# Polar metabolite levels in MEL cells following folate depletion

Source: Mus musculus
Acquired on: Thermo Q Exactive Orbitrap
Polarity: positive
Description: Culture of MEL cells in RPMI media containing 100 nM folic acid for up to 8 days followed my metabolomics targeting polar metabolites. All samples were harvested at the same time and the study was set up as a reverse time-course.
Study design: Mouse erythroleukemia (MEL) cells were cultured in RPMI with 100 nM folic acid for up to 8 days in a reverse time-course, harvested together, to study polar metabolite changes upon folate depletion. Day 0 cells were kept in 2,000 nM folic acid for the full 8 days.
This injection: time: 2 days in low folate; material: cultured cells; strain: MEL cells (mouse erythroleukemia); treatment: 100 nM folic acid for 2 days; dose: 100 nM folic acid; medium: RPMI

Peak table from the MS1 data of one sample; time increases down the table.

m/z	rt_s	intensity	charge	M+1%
199.155	10	7.1e4	-	-
648.462	17	6.9e4	-	-
101.071	35	1.9e5	-	-
126.066	35	7.6e4	-	-
128.082	35	7.1e4	-	-
193.108	42	7.3e4	-	-
195.088	42	6.9e4	-	-
202.108	42	6.8e4	-	-
139.086	51	6.9e4	-	-
144.175	59	9.7e4	-	-
570.457	60	7.5e4	-	-
228.123	65	6.9e4	-	-
146.165	66	9.2e4	-	-
648.462	66	6.9e4	-	-
101.071	68	7.9e4	-	-
155.107	68	7.0e4	-	-
149.082	74	9.6e4	-	-
152.082	74	8.2e4	-	-
179.093	74	8.0e4	-	-
175.098	74	7.8e4	-	-
193.108	74	7.7e4	-	-
180.102	74	6.9e4	-	-
204.087	74	6.8e4	-	-
139.087	74	6.8e4	-	-
240.142	75	7.4e4	-	-
237.196	90	3.8e5	-	-
137.082	90	2.3e5	-	-
211.180	90	9.2e4	-	-
103.086	91	6.9e4	-	-
387.289	94	7.9e5	1	27
821.531	94	6.7e5	-	-
867.515	94	6.1e5	-	-
862.556	94	5.8e5	1	70
313.273	94	4.8e5	1	23
651.533	94	3.6e5	-	-
325.273	94	1.7e5	-	-
341.305	94	8.0e4	-	-
311.257	95	5.7e5	1	26
363.289	95	3.0e5	1	14
445.367	95	1.0e5	1	23
